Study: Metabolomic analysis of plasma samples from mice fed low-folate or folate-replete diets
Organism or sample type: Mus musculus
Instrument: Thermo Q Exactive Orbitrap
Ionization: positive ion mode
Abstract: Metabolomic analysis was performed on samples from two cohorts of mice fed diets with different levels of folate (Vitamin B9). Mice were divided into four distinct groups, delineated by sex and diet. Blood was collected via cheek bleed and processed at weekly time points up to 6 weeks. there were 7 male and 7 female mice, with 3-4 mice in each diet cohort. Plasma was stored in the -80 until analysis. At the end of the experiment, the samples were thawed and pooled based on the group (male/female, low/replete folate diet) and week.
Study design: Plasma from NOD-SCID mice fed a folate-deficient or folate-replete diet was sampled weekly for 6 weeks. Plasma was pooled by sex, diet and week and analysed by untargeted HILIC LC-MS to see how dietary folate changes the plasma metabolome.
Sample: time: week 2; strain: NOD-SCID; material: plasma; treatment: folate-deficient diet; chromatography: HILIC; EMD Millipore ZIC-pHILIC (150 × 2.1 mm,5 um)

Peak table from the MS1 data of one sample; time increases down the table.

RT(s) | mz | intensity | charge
301 | 87.511 | 1.8e5 | -
301 | 87.092 | 1.7e5 | -
301 | 92.008 | 1.4e5 | -
301 | 558.323 | 1.2e5 | -
301 | 150.066 | 1.1e5 | -
301 | 842.736 | 9.9e4 | -
301 | 92.732 | 8.7e4 | -
301 | 186.160 | 8.6e4 | -
301 | 110.078 | 7.9e4 | -
302 | 167.084 | 4.4e5 | -
302 | 207.113 | 3.7e5 | -
302 | 248.170 | 3.0e5 | -
302 | 114.073 | 2.4e5 | -
302 | 621.313 | 1.7e5 | -
302 | 79.054 | 1.5e5 | -
302 | 836.410 | 1.4e5 | -
302 | 121.065 | 1.3e5 | -
302 | 733.556 | 1.3e5 | -
302 | 331.002 | 8.3e4 | -
303 | 144.081 | 3.8e5 | -
303 | 886.116 | 2.3e5 | 3
303 | 212.177 | 2.2e5 | -
303 | 148.076 | 1.6e5 | -
303 | 174.107 | 1.5e5 | -
303 | 98.077 | 1.4e5 | -
303 | 89.618 | 1.4e5 | -
303 | 134.071 | 1.2e5 | -
303 | 161.082 | 1.2e5 | -
303 | 113.090 | 1.1e5 | -
303 | 388.030 | 1.0e5 | -
303 | 87.063 | 9.9e4 | -
303 | 203.184 | 9.5e4 | -
303 | 119.090 | 9.4e4 | -
303 | 438.178 | 9.3e4 | -
303 | 239.149 | 8.5e4 | -
303 | 151.112 | 8.4e4 | -
303 | 135.066 | 8.1e4 | -
305 | 107.049 | 3.3e5 | -
305 | 120.087 | 3.2e5 | -
305 | 121.078 | 3.0e5 | -
305 | 84.508 | 2.6e5 | -
305 | 220.077 | 2.3e5 | -
305 | 178.118 | 2.1e5 | -
305 | 92.008 | 1.8e5 | -
305 | 227.139 | 1.8e5 | -
305 | 90.066 | 1.7e5 | -
305 | 621.063 | 1.7e5 | 2
305 | 396.168 | 1.5e5 | -
305 | 297.160 | 1.3e5 | -
305 | 164.093 | 1.3e5 | -
305 | 773.586 | 1.3e5 | -
305 | 193.159 | 1.2e5 | -
305 | 84.620 | 1.2e5 | -
305 | 188.068 | 1.0e5 | -
305 | 166.062 | 9.3e4 | -
305 | 232.154 | 8.4e4 | -
305 | 92.083 | 7.9e4 | -
306 | 83.060 | 6.9e5 | -
306 | 158.090 | 6.8e5 | -
306 | 168.069 | 5.6e5 | -
306 | 212.087 | 4.8e5 | -
306 | 882.774 | 4.3e5 | 3
306 | 93.070 | 3.9e5 | -
306 | 120.047 | 3.2e5 | -
306 | 166.031 | 3.1e5 | -
306 | 176.106 | 3.1e5 | -
306 | 146.081 | 1.7e5 | -
306 | 244.064 | 1.6e5 | -
306 | 176.051 | 1.4e5 | -
306 | 856.580 | 1.2e5 | -
306 | 933.960 | 1.2e5 | -
306 | 183.102 | 1.1e5 | -
306 | 213.160 | 1.1e5 | -
306 | 100.112 | 1.1e5 | -
306 | 87.055 | 1.1e5 | -
306 | 420.332 | 8.7e4 | -
307 | 120.102 | 9.3e5 | -
307 | 834.426 | 6.5e5 | -
307 | 212.085 | 5.5e5 | -
307 | 120.077 | 5.0e5 | -
307 | 328.139 | 3.2e5 | -
307 | 169.084 | 3.0e5 | -
307 | 166.144 | 2.9e5 | -
307 | 269.074 | 2.4e5 | -
307 | 217.140 | 2.3e5 | -
307 | 422.184 | 1.4e5 | -
307 | 549.301 | 1.2e5 | -
307 | 301.139 | 1.1e5 | -
307 | 247.092 | 1.1e5 | -
307 | 208.191 | 1.1e5 | -
307 | 115.050 | 1.1e5 | -
307 | 115.075 | 1.0e5 | -
307 | 232.118 | 9.8e4 | -
307 | 271.166 | 9.7e4 | -
307 | 251.054 | 8.3e4 | -
307 | 362.138 | 7.7e4 | -
308 | 129.066 | 2.2e5 | -
308 | 84.396 | 2.0e5 | -
308 | 404.218 | 1.5e5 | -
308 | 192.102 | 1.5e5 | -
308 | 251.000 | 1.1e5 | -
308 | 168.113 | 1.0e5 | -
308 | 815.631 | 8.1e4 | -
309 | 246.134 | 1.2e5 | -
309 | 112.076 | 9.1e4 | -
309 | 97.040 | 8.2e4 | -
311 | 212.104 | 3.5e5 | -
311 | 212.109 | 1.7e5 | -
311 | 263.129 | 1.2e5 | -
311 | 165.102 | 9.0e4 | -
311 | 251.047 | 8.6e4 | -
311 | 185.092 | 7.6e4 | -
311 | 774.597 | 7.4e4 | -
312 | 137.081 | 6.5e5 | -
312 | 446.219 | 3.9e5 | -
312 | 119.070 | 3.0e5 | -
312 | 280.144 | 2.5e5 | -
312 | 286.140 | 2.2e5 | -
312 | 456.246 | 1.6e5 | -
312 | 90.066 | 1.3e5 | -
312 | 257.085 | 1.3e5 | -
312 | 91.971 | 1.3e5 | -
312 | 445.223 | 1.3e5 | -
312 | 71.049 | 1.2e5 | -
312 | 278.196 | 9.9e4 | -
312 | 249.185 | 8.9e4 | -
312 | 241.055 | 8.0e4 | -
312 | 164.082 | 7.5e4 | -
312 | 92.639 | 7.2e4 | -
313 | 194.085 | 5.7e5 | -
313 | 103.087 | 4.8e5 | -
313 | 829.419 | 3.6e5 | -
313 | 212.175 | 1.6e5 | -
313 | 401.143 | 1.6e5 | -
313 | 168.150 | 1.6e5 | -
313 | 155.093 | 1.3e5 | -
313 | 193.109 | 1.2e5 | -
313 | 89.071 | 1.0e5 | -
313 | 126.091 | 1.0e5 | -
313 | 933.457 | 9.9e4 | -
314 | 172.133 | 8.6e5 | -
314 | 303.122 | 2.2e5 | -
314 | 139.098 | 2.1e5 | -
314 | 356.154 | 1.8e5 | -
314 | 92.008 | 1.7e5 | -
314 | 876.103 | 1.2e5 | -
314 | 161.096 | 1.2e5 | -
314 | 731.605 | 1.1e5 | -
314 | 350.121 | 1.1e5 | -
314 | 98.984 | 7.8e4 | -
315 | 141.066 | 9.8e5 | -
315 | 258.081 | 5.2e5 | -
315 | 402.140 | 2.4e5 | -
315 | 842.735 | 2.0e5 | -
315 | 212.081 | 2.0e5 | -
315 | 402.192 | 1.9e5 | -
315 | 357.118 | 1.6e5 | -
315 | 83.049 | 1.3e5 | -
315 | 120.047 | 1.1e5 | -
315 | 381.173 | 1.0e5 | -
315 | 283.165 | 9.1e4 | -
315 | 151.087 | 8.7e4 | -
315 | 336.180 | 8.5e4 | -
315 | 117.066 | 7.6e4 | -
315 | 138.055 | 7.4e4 | -
315 | 167.101 | 7.2e4 | -
315 | 182.093 | 7.2e4 | -
316 | 189.073 | 3.3e5 | -
316 | 219.103 | 2.4e5 | -
316 | 127.056 | 1.2e5 | -
316 | 226.107 | 1.2e5 | -
316 | 200.128 | 1.1e5 | -
316 | 805.554 | 1.1e5 | -
316 | 412.220 | 8.8e4 | -
316 | 338.173 | 8.8e4 | -
318 | 833.424 | 1.0e6 | -
318 | 254.140 | 8.9e5 | 1
318 | 236.118 | 4.6e5 | 1
318 | 259.096 | 4.0e5 | -
318 | 834.760 | 3.2e5 | -
318 | 358.114 | 3.2e5 | -
318 | 312.128 | 2.3e5 | -
318 | 253.144 | 2.1e5 | -
318 | 201.093 | 1.8e5 | -
318 | 354.173 | 1.5e5 | -
318 | 212.127 | 1.5e5 | -
318 | 840.731 | 1.3e5 | -
318 | 160.097 | 1.1e5 | -
318 | 310.147 | 1.1e5 | -
318 | 156.065 | 9.3e4 | -
318 | 180.102 | 8.6e4 | -
319 | 193.088 | 3.7e5 | -
319 | 456.191 | 1.0e5 | -
319 | 305.066 | 9.8e4 | -
319 | 258.099 | 8.9e4 | -
319 | 142.069 | 7.4e4 | -
319 | 153.091 | 7.3e4 | -
319 | 155.082 | 7.3e4 | -
320 | 212.178 | 1.9e5 | -
320 | 313.091 | 1.7e5 | -
320 | 215.070 | 1.4e5 | -
320 | 836.744 | 9.1e4 | -
320 | 413.124 | 8.2e4 | -
320 | 89.618 | 8.0e4 | -
320 | 169.097 | 7.7e4 | -
320 | 126.055 | 7.7e4 | -
320 | 861.093 | 7.7e4 | 3
321 | 836.076 | 3.6e5 | -
321 | 210.114 | 3.4e5 | -
321 | 843.069 | 1.5e5 | -
321 | 157.067 | 1.3e5 | -
321 | 92.045 | 1.1e5 | -
321 | 277.199 | 8.0e4 | -
322 | 835.074 | 6.1e5 | 3
322 | 314.088 | 3.5e5 | -
322 | 439.185 | 2.2e5 | -
322 | 128.953 | 1.1e5 | -
322 | 178.086 | 8.8e4 | -
322 | 573.314 | 8.6e4 | -
322 | 192.091 | 8.3e4 | -
324 | 829.084 | 7.1e5 | -
324 | 455.188 | 5.1e5 | -
324 | 132.066 | 3.6e5 | -
324 | 144.066 | 2.6e5 | -
324 | 423.183 | 1.9e5 | -
324 | 212.015 | 1.8e5 | -
324 | 237.123 | 1.7e5 | -
324 | 92.008 | 1.6e5 | -
324 | 137.046 | 1.3e5 | -
324 | 255.134 | 1.1e5 | -
324 | 252.048 | 9.8e4 | -
324 | 297.159 | 8.6e4 | -
324 | 301.172 | 7.9e4 | -
324 | 153.066 | 7.8e4 | -
324 | 154.123 | 7.5e4 | -
325 | 835.744 | 6.4e5 | -
325 | 228.098 | 4.7e5 | 1
325 | 302.171 | 1.5e5 | -
325 | 250.080 | 1.3e5 | -
325 | 90.066 | 1.1e5 | -
325 | 621.564 | 1.1e5 | -
325 | 244.111 | 1.1e5 | -
325 | 87.511 | 1.1e5 | -
325 | 173.117 | 9.7e4 | -
326 | 148.097 | 4.6e5 | -
326 | 842.401 | 1.5e5 | -
326 | 175.123 | 1.1e5 | -
326 | 229.199 | 8.7e4 | -
326 | 276.144 | 8.5e4 | -
326 | 194.886 | 8.0e4 | -
326 | 192.888 | 7.7e4 | -
326 | 113.048 | 7.6e4 | -
327 | 405.199 | 1.6e5 | -
327 | 102.066 | 1.5e5 | -
327 | 131.162 | 8.7e4 | -
327 | 212.897 | 8.3e4 | -
327 | 396.916 | 7.2e4 | -
331 | 431.305 | 1.1e5 | -
331 | 251.047 | 8.3e4 | -
332 | 324.845 | 3.2e5 | -
332 | 322.847 | 3.0e5 | -
332 | 326.844 | 1.6e5 | -
332 | 186.185 | 1.1e5 | -
332 | 336.193 | 7.6e4 | -
333 | 130.159 | 6.4e5 | -
333 | 182.027 | 2.9e5 | -
333 | 303.968 | 8.0e4 | -
334 | 430.302 | 4.4e5 | -
334 | 84.508 | 1.0e5 | -
334 | 86.951 | 7.6e4 | -
336 | 217.033 | 9.2e4 | -
337 | 121.072 | 6.8e5 | -
337 | 215.035 | 2.2e5 | -
337 | 86.093 | 2.1e5 | -
337 | 261.121 | 1.2e5 | -
339 | 514.312 | 6.2e5 | 1
339 | 132.098 | 4.4e5 | -
339 | 416.028 | 9.8e4 | -
340 | 86.117 | 1.7e5 | -
340 | 237.048 | 1.6e5 | -
340 | 84.508 | 1.3e5 | -
340 | 132.110 | 1.2e5 | -
340 | 195.123 | 1.0e5 | -
341 | 231.074 | 3.9e5 | -
341 | 132.143 | 2.9e5 | -
341 | 146.060 | 2.8e5 | -
341 | 221.035 | 2.7e5 | -
341 | 316.136 | 2.1e5 | -
341 | 223.033 | 1.6e5 | -
341 | 146.118 | 1.3e5 | -
341 | 303.228 | 9.1e4 | -
341 | 152.948 | 7.5e4 | -
343 | 192.065 | 8.9e5 | 1
343 | 132.097 | 6.6e5 | -
343 | 138.116 | 6.1e5 | -
343 | 173.129 | 4.4e5 | -
343 | 91.107 | 2.1e5 | -
343 | 87.510 | 1.2e5 | -
343 | 139.113 | 1.2e5 | -
343 | 86.951 | 1.2e5 | -
343 | 163.087 | 1.1e5 | -
343 | 521.329 | 1.0e5 | -
343 | 297.159 | 8.2e4 | -
343 | 180.146 | 8.1e4 | -
343 | 840.731 | 8.0e4 | -
343 | 139.076 | 7.4e4 | -
344 | 294.154 | 6.0e5 | 1
344 | 210.095 | 1.9e5 | -
344 | 89.617 | 9.1e4 | -
344 | 371.217 | 8.9e4 | -
344 | 174.113 | 7.6e4 | -
345 | 136.076 | 3.8e5 | -
345 | 235.050 | 2.8e5 | -
345 | 94.065 | 1.5e5 | -
345 | 326.109 | 1.1e5 | -
345 | 676.207 | 1.1e5 | -
345 | 120.044 | 1.0e5 | -
345 | 733.556 | 1.0e5 | -
345 | 522.378 | 1.0e5 | -
345 | 324.110 | 9.3e4 | -
345 | 258.108 | 8.9e4 | -
345 | 174.055 | 8.8e4 | -
345 | 210.899 | 7.5e4 | -
346 | 176.066 | 4.3e5 | -
346 | 370.233 | 3.0e5 | -
346 | 86.118 | 2.0e5 | -
346 | 229.118 | 1.8e5 | -
346 | 84.395 | 1.6e5 | -
346 | 303.071 | 1.3e5 | -
347 | 871.446 | 7.4e5 | 3
347 | 85.028 | 6.7e5 | -
347 | 129.105 | 6.4e5 | -
347 | 86.099 | 2.6e5 | -
347 | 116.107 | 2.2e5 | -
347 | 132.111 | 1.3e5 | -
347 | 97.040 | 1.1e5 | -
347 | 92.008 | 1.1e5 | -
347 | 92.045 | 1.0e5 | -
347 | 387.153 | 9.0e4 | -
347 | 132.091 | 8.7e4 | -
347 | 86.101 | 7.6e4 | -
348 | 221.092 | 4.4e5 | -
348 | 84.508 | 2.0e5 | -
348 | 205.119 | 2.0e5 | -
348 | 90.065 | 1.4e5 | -
348 | 87.175 | 1.2e5 | -
348 | 84.620 | 1.0e5 | -
348 | 259.103 | 9.1e4 | -
348 | 165.076 | 9.0e4 | -
348 | 744.552 | 8.3e4 | -
348 | 244.118 | 8.2e4 | -
348 | 180.102 | 7.9e4 | -
349 | 205.120 | 2.6e5 | -
349 | 873.783 | 1.7e5 | -
349 | 280.121 | 1.1e5 | -
349 | 127.039 | 8.8e4 | -
349 | 774.596 | 8.4e4 | -
349 | 216.098 | 8.1e4 | -
349 | 137.071 | 7.3e4 | -
351 | 835.744 | 5.2e5 | -
351 | 240.142 | 1.0e5 | -
352 | 835.074 | 4.9e5 | 1
352 | 102.091 | 1.8e5 | -
352 | 874.452 | 1.3e5 | -
352 | 123.040 | 1.1e5 | -
352 | 92.045 | 8.0e4 | -
352 | 234.918 | 7.3e4 | -
353 | 205.121 | 5.4e5 | -
353 | 836.409 | 2.1e5 | -
353 | 187.058 | 1.9e5 | -
353 | 115.087 | 1.7e5 | -
353 | 164.071 | 1.6e5 | -
353 | 175.090 | 1.4e5 | -
353 | 152.141 | 1.0e5 | -
353 | 217.068 | 9.6e4 | -
353 | 181.022 | 8.6e4 | -
353 | 452.322 | 7.4e4 | -
353 | 84.056 | 7.3e4 | -
354 | 204.199 | 6.9e5 | -
354 | 77.073 | 3.6e5 | -
354 | 204.091 | 1.7e5 | -
354 | 204.142 | 1.6e5 | -
354 | 199.170 | 1.3e5 | -
354 | 362.138 | 1.2e5 | -
354 | 226.118 | 9.3e4 | -
354 | 195.088 | 8.4e4 | -
354 | 226.108 | 7.7e4 | -
355 | 204.107 | 3.1e5 | -
355 | 179.024 | 1.8e5 | -
355 | 128.954 | 1.3e5 | -
355 | 284.124 | 1.3e5 | -
355 | 146.053 | 1.3e5 | -
355 | 405.199 | 1.0e5 | -
356 | 371.315 | 1.2e5 | -
356 | 204.102 | 1.1e5 | -
356 | 614.181 | 7.5e4 | -
358 | 160.097 | 1.4e5 | -
358 | 189.087 | 1.2e5 | -
358 | 171.076 | 1.2e5 | -
358 | 336.193 | 8.7e4 | -
